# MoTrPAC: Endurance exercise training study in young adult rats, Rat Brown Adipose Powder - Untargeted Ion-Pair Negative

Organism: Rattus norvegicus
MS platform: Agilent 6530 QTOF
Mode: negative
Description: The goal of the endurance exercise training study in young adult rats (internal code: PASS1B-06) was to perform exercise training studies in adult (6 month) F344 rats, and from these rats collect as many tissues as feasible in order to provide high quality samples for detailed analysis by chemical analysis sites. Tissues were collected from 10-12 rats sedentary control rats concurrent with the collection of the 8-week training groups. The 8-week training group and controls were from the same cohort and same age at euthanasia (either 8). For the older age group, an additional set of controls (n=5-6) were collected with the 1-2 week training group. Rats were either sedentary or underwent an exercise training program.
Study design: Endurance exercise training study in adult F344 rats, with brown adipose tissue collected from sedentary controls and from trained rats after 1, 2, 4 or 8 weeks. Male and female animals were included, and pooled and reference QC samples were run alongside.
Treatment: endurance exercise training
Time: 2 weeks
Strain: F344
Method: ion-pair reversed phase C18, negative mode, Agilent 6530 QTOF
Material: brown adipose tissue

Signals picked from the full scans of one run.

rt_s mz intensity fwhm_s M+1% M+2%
178 370.923 2.1e3 25 - -
180 287.050 2.6e3 13 - -
181 129.061 7.1e3 11 12 -
185 1035.936 7.9e3 4 - -
185 1079.940 7.1e3 4 - -
185 966.001 6.2e3 3 - -
185 1062.016 5.5e3 6 - -
185 1155.978 4.8e3 3 - -
185 955.972 4.4e3 3 - -
185 1017.969 4.2e3 3 - -
186 387.117 3.6e3 8 - -
191 276.942 2.5e3 26 - -
191 352.943 2.4e3 10 - -
194 558.960 2.2e3 32 42 -
195 435.963 2.6e3 17 - -
196 574.951 2.5e3 22 - -
196 538.998 2.3e3 42 - -
197 429.949 3.2e3 31 - -
198 410.939 2.3e3 31 - -
198 576.931 2.1e3 10 - -
200 158.939 8.5e3 35 - -
200 598.957 2.7e3 31 35 60
200 296.901 2.5e3 22 - -
200 436.949 2.1e3 39 - -
200 396.876 2.1e3 31 - -
201 522.969 2.6e3 23 - -
202 232.869 5.0e3 29 - -
202 340.994 4.2e3 32 - -
202 334.977 2.7e3 33 - -
203 365.919 3.4e3 34 - -
203 576.938 2.5e3 35 - -
203 492.945 2.4e3 55 - -
204 267.935 3.4e3 29 - -
205 347.947 2.2e3 32 - -
206 352.948 2.3e3 27 - -
208 189.957 3.5e3 17 - -
209 529.924 2.6e3 34 - -
212 505.000 3.1e3 35 - -
213 447.921 2.8e3 28 - -
214 440.967 2.8e3 33 - -
214 435.966 2.3e3 12 - -
214 511.951 2.2e3 32 - -
215 574.948 2.4e3 14 - -
215 410.941 2.2e3 12 - -
216 443.036 3.9e3 8 24 47
216 118.926 3.2e3 19 - -
216 425.062 3.1e3 7 - -
216 368.922 2.2e3 15 - -
217 291.989 5.7e3 31 13 -
217 249.979 4.4e3 29 - -
217 349.077 3.6e3 7 - -
217 535.154 2.7e3 5 - -
217 482.982 2.4e3 7 - -
217 383.013 2.3e3 6 - -
220 436.108 3.2e3 5 37 -
221 371.000 3.5e3 13 16 -
222 515.046 4.9e3 10 54 -
222 337.063 4.4e3 12 - -
222 168.027 4.0e3 6 - -
222 500.081 2.6e3 11 - -
222 540.035 2.4e3 4 27 -
223 353.028 5.7e3 13 26 -
224 227.961 3.7e3 6 24 -
224 100.933 3.3e3 8 - -
224 678.064 2.3e3 9 - -
225 215.961 1.1e4 6 12 -
225 349.019 8.0e3 10 16 42
225 132.924 7.6e3 7 - -
225 346.011 7.5e3 11 32 -
225 115.921 5.2e3 7 - -
225 201.981 4.9e3 7 - -
225 478.099 3.6e3 7 - -
228 102.056 3.1e3 12 - -
228 537.027 2.3e3 11 - -
228 700.045 2.1e3 11 - -
229 414.126 3.9e3 13 - -
229 522.063 2.8e3 12 - -
230 366.999 2.9e3 16 - -
230 258.980 2.1e3 5 - -
231 117.929 3.2e3 19 - -
231 436.108 2.9e3 8 - -
232 349.077 2.3e3 11 - -
232 385.010 2.1e3 6 - -
233 134.895 2.9e3 12 - -
233 443.034 2.4e3 7 - -
233 425.063 2.1e3 6 - -
235 130.944 4.3e3 27 - -
235 234.865 2.2e3 24 - -
237 347.945 3.2e3 12 - -
237 368.921 2.2e3 9 - -
238 480.984 4.5e3 23 23 -
238 476.963 2.7e3 23 - -
238 251.975 2.5e3 22 - -
239 234.976 1.1e4 27 11 53
240 232.869 4.0e3 24 - -
240 516.955 4.0e3 23 48 56
240 318.975 2.2e3 23 - -
241 299.006 8.1e3 25 12 -
241 374.992 4.8e3 24 - -
241 422.997 4.0e3 24 - -
241 574.947 2.9e3 26 - -
241 340.994 2.7e3 23 - -
241 400.979 2.7e3 25 - -
243 381.010 5.0e3 23 - -
243 598.958 2.2e3 22 49 -
244 416.979 2.9e3 24 - -
244 353.963 2.2e3 24 - -
244 656.945 2.1e3 8 - -
245 267.935 4.6e3 25 - -
245 434.951 3.1e3 25 - -
246 392.965 5.2e3 24 - -
246 394.962 2.3e3 25 - -
247 216.854 5.4e3 30 25 -
247 316.979 5.1e3 27 - -
247 556.970 3.7e3 23 34 54
247 368.924 2.8e3 18 - -
247 531.920 2.3e3 23 - -
248 347.946 3.8e3 23 - -
248 511.952 3.5e3 22 - -
248 370.922 2.8e3 19 - -
249 498.982 4.4e3 22 - -
249 576.939 2.8e3 25 - -
249 592.940 2.2e3 24 - -
250 158.939 1.1e4 24 - -
250 398.982 6.1e3 24 - -
250 474.968 5.2e3 23 - -
250 447.921 4.5e3 26 - -
250 529.925 3.9e3 25 - -
250 435.966 3.7e3 23 - -
250 456.996 2.8e3 25 - -
251 463.012 3.2e3 24 - -
251 410.938 2.8e3 26 - -
251 494.937 2.3e3 24 - -
251 334.977 2.3e3 25 - -
252 141.017 7.0e3 26 - -
252 429.950 4.1e3 23 - -
252 538.998 2.4e3 24 - -
253 118.926 3.0e3 26 - -
253 492.946 2.8e3 25 - -
255 124.008 4.4e3 13 - -
256 199.851 2.1e3 13 - -
257 229.999 4.3e3 12 - -
257 282.084 2.2e3 22 - -
258 132.031 9.9e3 6 - -
258 231.956 5.9e3 6 - -
259 318.983 2.7e3 7 - -
259 200.973 2.7e3 9 - -
259 472.998 2.2e3 5 - -
260 287.050 7.1e3 7 15 -
260 317.979 6.9e3 6 - -
260 303.015 5.5e3 7 - -
260 436.053 5.3e3 6 - -
260 320.988 3.8e3 6 36 -
261 324.998 2.7e3 6 - -
262 124.014 3.0e3 5 - -
262 295.029 2.8e3 6 - -
262 322.041 2.2e3 7 - -
263 266.946 1.1e4 8 - -
263 335.049 7.5e3 6 - -
264 368.966 2.7e3 4 - -
264 325.010 2.4e3 5 - -
264 300.953 2.4e3 9 - -
265 165.006 9.0e3 11 - -
265 364.967 2.3e3 10 - -
265 342.984 2.3e3 4 - -
266 197.032 7.8e3 9 - -
266 166.013 2.3e3 8 - -
268 605.911 2.1e3 14 - -
270 340.997 2.6e3 17 - -
271 365.136 4.6e3 9 - -
271 511.952 3.4e3 16 - -
272 463.011 2.6e3 13 - -
273 347.946 4.2e3 17 - -
273 494.935 2.1e3 18 - -
274 392.965 4.5e3 18 21 -
274 529.925 4.1e3 16 34 -
274 492.941 2.8e3 16 - -
274 416.980 2.5e3 17 - -
274 434.952 2.4e3 15 - -
274 525.901 2.1e3 15 - -
275 381.009 4.6e3 15 - -
275 498.984 2.8e3 16 - -
275 251.975 2.4e3 16 - -
276 299.006 6.6e3 18 - -
276 189.957 4.7e3 71 - -
276 374.992 4.6e3 18 - -
276 474.968 4.4e3 16 - -
276 398.982 4.3e3 18 - -
276 480.984 3.8e3 18 - -
276 435.965 3.3e3 17 - -
276 456.995 2.9e3 32 - -
276 516.956 2.8e3 16 - -
276 400.979 2.7e3 16 - -
276 334.977 2.4e3 10 - -
277 429.950 4.7e3 15 - -
277 232.870 3.4e3 13 - -
277 556.970 3.0e3 14 - -
277 431.944 2.4e3 9 - -
277 504.935 2.2e3 18 - -
278 410.938 2.7e3 17 - -
280 454.997 2.7e3 12 - -
281 504.039 3.9e3 11 - -
281 580.024 2.7e3 12 - -
281 199.851 2.5e3 42 - -
281 603.080 2.4e3 7 - -
281 562.050 2.3e3 8 - -
281 436.149 2.3e3 5 - -
282 246.075 1.1e4 9 - -
282 322.061 1.0e4 11 19 -
282 427.119 8.8e3 7 23 -
282 500.001 8.3e3 6 - -
282 340.034 6.9e3 9 - -
282 404.064 6.5e3 10 - -
282 422.037 6.0e3 10 28 48
282 532.176 5.9e3 5 34 -
282 509.123 5.7e3 7 23 -
282 372.993 4.6e3 8 - -
282 360.164 4.1e3 6 - -
282 478.051 3.8e3 5 42 58
282 433.136 3.5e3 8 - -
282 103.921 3.3e3 11 - -
282 503.007 3.2e3 7 - -
282 447.088 3.1e3 6 - -
282 485.035 3.0e3 7 - -
282 482.995 3.0e3 8 - -
282 609.099 2.7e3 7 - -
282 303.989 2.7e3 8 - -
282 173.102 2.6e3 9 - -
282 591.125 2.5e3 7 - -
282 505.001 2.3e3 16 - -
282 509.029 2.3e3 6 - -
282 454.122 2.2e3 5 - -
282 339.923 2.2e3 10 - -
282 512.983 2.1e3 12 - -
283 445.092 7.8e3 6 - -
283 527.094 5.2e3 8 34 40
283 451.114 4.3e3 6 - -
283 394.945 4.2e3 5 - -
283 173.962 4.1e3 8 - -
283 614.180 4.1e3 6 34 -
283 550.150 3.9e3 5 - -
283 498.022 3.7e3 12 - -
283 547.141 3.7e3 4 - -
283 582.008 3.5e3 7 - -
283 501.019 3.4e3 4 - -
283 328.078 3.2e3 9 - -
283 524.088 3.1e3 7 - -
283 632.151 3.1e3 5 - -
283 502.105 3.0e3 5 - -
283 585.011 2.5e3 7 - -
283 334.920 2.4e3 9 - -
283 629.144 2.4e3 5 - -
283 538.194 2.4e3 5 - -
283 551.149 2.3e3 4 - -
283 472.969 2.2e3 18 - -
283 346.055 2.2e3 8 - -
283 552.145 2.1e3 4 - -
284 419.030 4.0e3 9 36 -
284 124.008 3.8e3 11 - -
284 337.928 3.5e3 9 - -
284 280.014 3.0e3 10 - -
284 552.979 2.6e3 8 - -
285 342.030 3.6e3 8 - -
285 486.066 2.7e3 12 - -
285 577.020 2.4e3 8 - -
285 470.976 2.4e3 11 - -
285 586.041 2.2e3 10 - -
286 295.015 2.2e3 8 - -
286 373.993 2.2e3 28 - -
291 368.924 2.7e3 35 - -
291 525.899 2.2e3 9 - -
292 316.979 4.0e3 44 - -
293 353.963 2.4e3 36 - -
294 249.978 8.0e3 74 - -
294 118.925 4.0e3 50 - -
295 141.017 7.3e3 61 - -
295 585.072 2.9e3 11 - -
295 334.977 2.1e3 26 - -
296 627.018 3.1e3 14 40 -
296 619.049 2.4e3 10 - -
296 605.909 2.3e3 47 - -
297 383.114 6.8e3 8 - -
297 645.089 5.7e3 11 - -
297 447.922 5.4e3 48 - -
297 603.041 4.7e3 12 32 -
297 660.053 4.6e3 10 29 -
297 367.916 3.5e3 53 - -
297 286.060 3.0e3 8 - -
297 601.041 2.5e3 8 - -
297 394.960 2.2e3 46 - -
297 489.909 2.2e3 17 - -
297 651.106 2.2e3 11 - -
298 410.939 3.3e3 38 - -
298 412.934 2.5e3 40 - -
298 1013.156 2.3e3 8 39 -
299 365.919 8.8e3 52 - -
299 997.188 5.2e3 8 36 -
299 492.944 2.9e3 14 - -
300 236.972 5.7e3 61 - -
302 159.940 2.3e3 10 - -
304 556.971 2.7e3 39 - -
304 455.996 2.5e3 66 - -
305 416.982 2.2e3 15 - -
309 498.983 2.4e3 33 - -
310 517.142 3.9e3 6 - -
311 447.061 7.0e3 14 - -
311 525.006 4.2e3 8 43 31
311 434.953 3.0e3 39 - -
312 463.026 3.0e3 9 35 -
313 251.975 3.4e3 53 - -
314 274.105 2.7e3 5 - -
314 871.141 2.6e3 8 50 -
314 449.918 2.3e3 44 - -
315 422.997 2.6e3 40 - -
316 543.021 5.8e3 9 31 -
316 549.037 3.4e3 8 - -
317 913.095 4.5e3 7 25 -
317 566.961 2.9e3 11 - -
317 991.037 2.2e3 9 - -
318 544.979 1.1e4 9 28 11
318 557.985 5.7e3 9 39 -
318 560.993 4.2e3 8 - -
318 579.969 3.1e3 10 - -
318 462.926 2.3e3 51 - -
318 593.948 2.3e3 23 49 -
319 625.024 2.6e3 11 - -
319 944.025 2.4e3 6 - -
319 562.991 2.1e3 9 - -
320 531.919 2.5e3 39 - -
320 366.922 2.4e3 25 - -
320 340.995 2.3e3 37 - -
322 267.935 5.2e3 71 - -
322 779.119 4.4e3 5 42 -
322 289.882 2.5e3 59 - -
322 415.979 2.4e3 46 - -
323 415.062 8.9e3 5 - -
323 491.049 3.5e3 7 - -
323 513.031 2.7e3 5 - -
323 497.065 2.4e3 5 - -
323 388.979 2.3e3 6 - -
323 431.029 2.2e3 4 - -
324 432.984 7.4e3 5 - -
324 667.126 5.8e3 5 28 -
324 681.209 3.5e3 6 - -
324 445.992 3.0e3 6 - -
325 1056.032 9.0e3 3 - -
325 955.972 8.4e3 5 - -
325 966.001 7.2e3 4 - -
325 982.991 5.1e3 9 - -
325 1122.960 5.1e3 3 - -
325 1062.017 3.8e3 3 - -
325 1155.974 3.5e3 5 - -
326 293.048 3.9e3 8 - -
326 247.964 3.8e3 9 - -
326 250.973 3.7e3 6 - -
326 329.966 2.3e3 8 - -
326 326.986 2.3e3 5 - -
326 445.910 2.3e3 7 - -
326 423.928 2.2e3 8 - -
327 195.051 5.2e3 6 - -
327 293.046 3.9e3 8 - -
327 293.017 3.5e3 10 - -
327 345.960 2.3e3 12 - -
327 353.069 2.1e3 4 - -
328 241.012 5.4e3 6 - -
328 375.019 3.9e3 8 - -
328 201.957 2.2e3 24 - -
330 398.986 2.9e3 4 - -
331 263.994 2.7e3 27 - -
332 841.246 1.1e4 11 40 -
332 544.147 3.2e3 8 - -
333 422.932 4.9e3 44 - -
333 504.934 4.0e3 16 - -
333 437.044 3.6e3 6 - -
333 461.987 3.2e3 5 - -
333 541.118 2.5e3 4 - -
333 503.945 2.2e3 18 - -
333 421.938 2.2e3 7 - -
334 388.979 8.7e3 6 - -
334 371.009 7.5e3 8 - -
334 431.030 7.1e3 7 - -
334 386.979 6.4e3 5 - -
334 385.971 6.3e3 5 - -
334 645.052 6.0e3 5 - -
334 403.982 5.6e3 5 20 63
334 621.977 5.4e3 5 39 -
334 603.002 5.3e3 5 - -
334 859.078 4.9e3 5 - -
334 467.974 4.7e3 7 - -
334 865.093 4.7e3 5 - -
334 453.010 4.2e3 6 - -
334 1115.292 3.7e3 5 48 -
334 1139.139 3.6e3 4 - -
334 668.991 3.4e3 6 - -
334 543.961 3.1e3 6 - -
334 576.174 3.1e3 8 - -
334 370.967 3.0e3 4 - -
334 561.931 2.9e3 4 - -
334 651.069 2.7e3 5 - -
334 1170.071 2.6e3 4 - -
